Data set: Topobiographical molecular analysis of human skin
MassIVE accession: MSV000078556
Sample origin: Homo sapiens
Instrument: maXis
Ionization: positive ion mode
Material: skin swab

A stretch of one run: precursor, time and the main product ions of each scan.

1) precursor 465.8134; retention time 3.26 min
456.7726 999
459.2504 935
457.2735 472
459.7522 404
448.2584 326
133.0856 238
457.7743 185
448.7611 153
460.2512 133
435.2225 86
177.1108 75
393.2057 70
347.1688 64
437.2357 56
458.2726 56
318.1661 53
99.0437 52
296.1536 50
293.6767 50
449.2604 47
349.1843 44
391.1938 44
111.0428 42
274.1365 36
419.2233 36
463.2527 34
287.1419 33
340.6746 32

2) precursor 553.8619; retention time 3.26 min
545.3152 999
545.8190 745
546.3231 541
133.0845 500
552.3086 385
437.2401 368
501.2904 336
111.0436 328
369.2316 328
481.2581 303
546.8260 303
305.1552 254
307.2154 237
521.4384 237
338.0990 221
522.2468 221
523.8064 213
127.1240 205
137.0597 205
249.1363 205
274.1324 205
382.2105 205
477.4006 205
484.7965 205
533.3687 205
158.1101 197
196.1277 197
245.0703 197

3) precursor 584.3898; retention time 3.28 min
578.3204 999
575.8430 860
576.3451 625
578.8228 478
567.3292 271
576.8481 250
579.3221 231
567.8376 201
133.0851 144
349.1842 111
437.2346 106
393.2124 103
177.1135 99
305.1543 98
261.1315 96
479.2408 82
195.1206 77
217.1019 74
419.2245 74
155.0682 73
579.8268 73
151.0975 71
331.1749 69
459.2212 67
564.2838 67
577.3466 67
111.0436 59
239.1425 57

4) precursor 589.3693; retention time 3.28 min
586.8333 999
587.3366 989
578.3203 600
587.8369 306
578.8240 280
586.3049 272
579.3253 164
349.1825 149
133.0865 134
393.2067 128
217.1036 90
437.2345 90
579.8220 75
481.2661 66
261.1288 57
394.2113 56
580.3372 54
547.3063 53
375.1986 44
565.2889 44
521.2592 41
111.0432 41
327.2003 41
123.0403 38
199.0932 36
243.1217 36
262.1324 35
578.3881 34

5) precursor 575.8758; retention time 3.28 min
567.3313 999
567.8322 583
133.0851 450
568.3380 380
568.8398 191
365.1350 177
111.0431 166
393.2115 129
155.0708 127
199.0990 121
318.1666 118
572.7883 110
221.1356 107
113.0592 104
306.1573 104
438.2379 104
349.1816 98
366.1470 93
177.1141 90
195.1240 90
261.1310 87
283.1693 87
87.0475 82
216.0965 79
338.2005 76
522.8110 73
569.7965 73
573.7498 73

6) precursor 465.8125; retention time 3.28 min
459.2511 999
456.7728 785
457.2726 436
459.7509 342
133.0862 188
448.2624 175
448.7616 163
460.2552 145
391.1912 140
457.7726 110
296.1516 103
362.1857 103
463.2440 96
375.1974 94
393.2073 92
99.0432 80
239.1466 80
347.1749 78
111.0431 76
303.1374 73
437.2336 73
458.7896 73
458.2707 71
340.1800 69
188.1037 67
283.1695 67
318.1630 64
359.2379 62

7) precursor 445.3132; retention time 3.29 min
436.7761 999
439.2529 765
437.2769 552
428.2598 342
439.7556 274
133.0866 215
437.7758 172
177.1132 132
221.1379 119
254.1431 97
437.7386 92
428.7661 87
440.2563 84
188.1024 78
429.2679 69
102.0669 60
210.1139 59
434.7594 57
443.2690 57
232.1308 52
199.1280 52
276.1568 48
285.1602 48
222.1407 47
443.7656 46
155.1004 43
384.2358 43
426.7353 37

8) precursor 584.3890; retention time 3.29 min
575.8450 999
578.3209 872
576.3453 418
578.8224 346
133.0868 199
576.8477 187
579.3253 187
393.2089 186
481.2639 171
567.3281 162
217.1057 137
437.2332 130
261.1301 126
349.1808 121
111.0463 117
305.1555 106
195.1234 103
567.8335 92
287.1462 90
173.0805 75
565.2823 68
577.3519 64
331.1752 62
177.1137 57
375.2064 57
564.2944 57
438.2354 54
568.3372 54

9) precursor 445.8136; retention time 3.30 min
439.2524 999
436.7757 783
437.2784 480
428.2632 373
439.7542 313
133.0855 250
437.7795 177
428.7620 144
440.2525 131
210.1182 122
437.2390 119
276.1562 110
221.1395 93
177.1115 81
254.1477 72
166.0943 70
435.7499 69
188.1019 64
219.1173 63
240.1178 63
429.2676 63
131.0703 58
426.2479 57
443.7661 57
395.7225 55
441.2686 55
305.1588 52
443.0807 50

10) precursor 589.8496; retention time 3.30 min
587.3336 999
586.8325 990
578.3221 617
587.8375 492
578.8248 489
579.3237 382
586.3047 290
133.0863 229
261.1291 180
437.2356 164
393.2069 149
481.2621 148
305.1566 142
588.3357 140
579.8292 132
349.1830 119
111.0437 116
287.1483 107
262.1381 101
327.2051 75
327.1660 71
394.2156 68
173.0763 64
307.1600 62
395.2155 62
467.2345 62
569.3121 62
239.1518 60

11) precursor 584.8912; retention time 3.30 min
578.3244 999
575.8434 728
576.3459 451
578.8242 445
393.2118 288
133.0853 223
579.3231 198
576.8491 183
349.1863 174
481.2607 174
177.1139 134
331.1731 128
261.1310 126
305.1573 125
567.3302 125
437.2343 118
579.8279 99
217.1014 94
131.0687 84
287.1512 79
564.2905 77
195.1231 71
111.0458 60
567.8252 56
438.2352 54
240.1562 53
375.2003 52
482.2512 50

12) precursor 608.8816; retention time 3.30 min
606.3707 999
606.8713 656
600.3333 586
133.0871 566
597.8545 470
600.8345 359
598.3562 349
601.3371 323
589.3470 235
607.3691 232
177.1076 150
155.0696 142
590.3436 137
481.2586 129
586.3117 127
217.1045 121
287.1497 116
365.1421 116
437.2337 116
283.1718 114
349.1803 108
558.3328 108
375.2035 106
598.8560 101
173.0810 98
536.3167 98
525.2792 96
95.0474 90

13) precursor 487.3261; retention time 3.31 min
478.7861 999
481.2620 641
479.2852 436
481.7658 376
470.2717 170
479.7874 149
482.2628 111
133.0858 104
470.7775 74
437.2378 60
111.0450 54
177.1117 53
221.1369 45
480.2910 40
340.1787 38
459.2496 37
393.2083 36
296.1535 33
315.6879 31
482.7603 30
391.1961 28
122.0631 25
340.6809 24
448.2550 24
318.1649 23
102.0695 23
329.1843 23
419.2256 22

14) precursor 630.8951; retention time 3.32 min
628.3857 999
628.8835 802
619.8701 578
622.3497 475
629.3874 406
133.0849 364
620.3705 362
622.8465 349
623.3535 273
481.2635 216
393.2055 182
620.8741 170
305.1564 157
608.3085 143
177.1111 118
261.1298 118
438.2354 118
459.2166 118
525.2802 118
181.0539 116
437.2313 111
155.0710 103
482.2659 103
349.1803 98
629.2328 96
137.0643 94
600.3353 91
287.1535 89

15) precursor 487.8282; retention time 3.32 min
478.7856 999
481.2617 909
479.2852 712
481.7640 470
470.2707 192
133.0851 191
479.7870 184
482.2634 162
470.7746 158
285.1565 134
349.1824 90
331.1682 84
177.1118 79
241.1304 76
437.2365 72
482.7658 68
129.0523 66
393.2089 66
457.2714 66
296.1497 65
479.1158 61
445.2210 60
471.2649 60
305.1576 57
321.1199 55
391.1965 52
315.6885 50
480.2915 50

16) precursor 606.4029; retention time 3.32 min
600.3338 999
597.8562 860
600.8339 580
598.3563 527
598.8605 274
133.0855 254
601.3354 250
349.1826 197
393.2079 166
589.3375 153
217.1038 131
437.2374 129
305.1547 112
565.2786 105
589.8474 102
261.1313 101
481.2611 101
177.1143 87
155.0690 82
199.0965 80
137.0616 78
482.2696 73
243.1272 70
601.8332 70
113.0618 65
112.0493 63
331.1753 63
365.1388 61

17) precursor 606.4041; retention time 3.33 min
597.8577 999
600.3350 921
598.3569 638
600.8317 528
133.0855 486
437.2377 276
601.3372 252
589.3422 224
598.8611 200
481.2603 196
349.1837 179
393.2093 178
589.8497 158
111.0438 122
305.1548 114
394.2115 114
261.1325 111
525.2903 99
599.3644 94
177.1110 89
239.1508 83
217.1061 79
134.0896 76
155.0717 76
569.3181 74
503.2413 69
331.1687 67
435.2208 61

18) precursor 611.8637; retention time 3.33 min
608.8451 999
609.3472 991
600.3340 504
609.8486 484
600.8353 381
610.3531 257
608.3160 163
437.2346 159
133.0857 158
305.1568 135
481.2617 111
601.3393 109
177.1126 88
393.2074 80
349.1817 74
438.2389 73
601.8383 67
261.1309 59
239.1468 53
217.1021 52
287.1436 51
131.0707 48
262.1362 47
482.2637 47
350.1878 43
283.1765 40
433.2092 40
351.1977 38

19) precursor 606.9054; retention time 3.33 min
597.8552 999
600.3352 632
600.8331 572
598.3574 372
133.0842 301
481.2625 256
393.2091 245
437.2343 233
349.1846 215
598.8611 203
305.1559 184
589.3497 183
589.8489 149
525.2885 140
217.1031 134
601.3391 128
243.1239 110
569.3148 96
375.1969 95
199.0955 90
177.1111 89
261.1317 80
287.1437 74
482.2627 72
438.2361 65
586.2977 63
99.0449 59
331.1784 57

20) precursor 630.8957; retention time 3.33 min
628.3807 999
622.8492 792
628.8854 612
133.0850 605
629.3828 589
622.3419 585
620.3738 347
349.1786 336
393.2132 312
619.8738 273
437.2379 269
623.3501 226
177.1132 218
628.3057 211
111.0463 195
620.8730 191
328.1990 179
448.2518 179
611.3529 172
305.1537 168
287.1473 160
239.1507 156
221.1360 144
327.2088 144
611.8527 144
155.0700 140
243.1199 137
375.2001 137

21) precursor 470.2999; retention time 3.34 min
461.2651 999
461.7693 445
458.7856 306
467.2976 253
459.2877 246
133.0869 188
462.2651 184
467.7974 183
468.2989 140
459.7894 123
459.2478 119
450.7753 101
177.1110 98
320.1844 98
188.1021 94
199.1236 81
232.1271 61
450.2733 61
265.1656 57
254.1444 56
460.2526 56
451.2804 54
210.1171 53
221.1369 52
210.1390 50
439.2531 50
459.7496 50
461.3517 50

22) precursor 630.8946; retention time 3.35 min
628.8857 999
628.3840 935
622.3489 846
629.3854 662
622.8488 659
619.8719 647
133.0851 512
620.3746 416
620.8696 240
393.2091 223
243.1236 194
437.2353 182
177.1112 175
623.3483 175
349.1863 173
611.3547 169
261.1311 149
111.0429 143
481.2621 129
283.1718 128
327.2011 109
199.0969 103
621.3691 102
331.1726 100
525.2924 91
195.1213 88
217.1052 83
113.0602 80

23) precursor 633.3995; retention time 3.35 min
630.8604 999
631.3616 783
622.3452 368
631.8649 311
630.3312 261
622.8508 186
133.0851 100
393.2105 93
623.3542 85
305.1577 69
437.2372 65
261.1310 50
177.1118 43
217.1055 43
623.8500 38
481.2608 35
113.0597 31
569.3177 31
243.1215 30
349.1859 30
610.3156 30
332.1786 28
608.3159 28
287.1512 27
373.1826 27
327.1998 27
221.1366 24
608.8272 24

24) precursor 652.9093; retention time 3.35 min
650.3983 999
650.8976 643
133.0846 538
641.8824 480
644.3645 398
651.4009 313
644.8603 249
642.3824 245
481.2645 181
349.1869 171
243.1218 165
645.3724 161
437.2343 150
525.2820 144
337.1039 140
642.8878 132
375.1988 113
177.1131 111
643.3905 105
393.2089 101
239.1451 97
305.1585 97
570.3240 93
415.2515 87
633.3651 87
527.2795 84
610.3039 84
217.1043 82

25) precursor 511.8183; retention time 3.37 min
500.8029 999
509.8134 786
509.3098 748
503.7791 587
503.2772 574
501.2992 330
504.2710 251
502.2975 193
492.2794 187
177.1104 178
481.2581 174
510.3138 155
502.8110 143
100.0502 133
133.0856 133
285.1654 133
501.8066 133
479.2470 114
362.2129 105
435.2291 105
507.2778 105
420.2292 101
250.1552 98
351.2002 98
347.1742 95
234.1093 92
331.1788 92
419.2212 92

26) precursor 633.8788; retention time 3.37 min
630.8604 999
631.3608 793
631.8646 409
622.3465 330
622.8519 234
630.3331 187
632.3638 151
623.3497 135
437.2386 127
481.2643 104
393.2073 103
305.1568 93
349.1828 93
133.0855 89
525.2936 70
261.1319 57
623.8522 52
438.2415 50
569.3146 44
177.1099 41
131.0719 38
479.2405 37
331.1843 36
155.0708 34
482.2648 33
593.3176 33
350.1880 32
570.3128 32

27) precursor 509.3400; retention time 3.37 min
503.2763 999
500.7959 995
501.3040 577
492.2813 376
133.0853 344
504.2761 284
503.7769 275
501.8020 261
435.2162 252
349.1838 215
177.1084 206
463.2513 202
99.0442 188
221.1331 160
155.0699 142
340.1773 137
437.2372 133
347.1713 124
111.0439 119
277.0892 119
481.2626 119
175.1295 115
239.1419 115
338.2111 115
479.9496 115
243.9729 110
472.8070 110
504.7796 110

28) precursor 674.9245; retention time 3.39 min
672.4112 999
672.9095 783
663.8950 340
673.4121 293
666.3681 257
133.0862 242
481.2599 221
437.2343 199
664.3956 154
393.2128 147
666.8757 130
664.9006 126
525.2849 124
365.1324 105
349.1817 100
305.1578 96
177.1145 94
569.3143 88
655.3853 79
217.1034 73
609.3105 70
394.2111 69
283.1700 67
652.3373 64
438.2325 61
137.0579 60
139.0756 58
613.3334 58

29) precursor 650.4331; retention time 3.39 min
641.8854 999
644.3600 902
133.0851 581
644.8628 495
642.3824 362
437.2330 183
177.1119 177
642.8896 177
393.2088 173
481.2615 162
645.3619 158
261.1300 144
305.1537 133
287.1456 129
113.0601 123
243.1216 120
349.1839 111
633.3701 110
111.0439 109
482.2656 95
283.1738 91
195.1251 90
337.1035 90
239.1472 88
375.1979 87
131.0694 80
645.8585 76
199.0929 75

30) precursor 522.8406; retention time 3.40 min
514.2980 999
133.0860 848
514.7953 839
315.6954 628
359.7091 574
177.1120 468
296.1601 451
349.1889 371
131.0696 353
512.2779 327
406.2276 283
117.0925 256
166.0879 247
371.2348 247
210.1231 239
458.3459 239
505.8033 239
515.2966 239
124.0825 230
425.7577 230
437.2292 230
484.9361 230
521.2878 230
241.1383 221
273.1357 221
481.2577 221
273.1751 212
274.1348 212
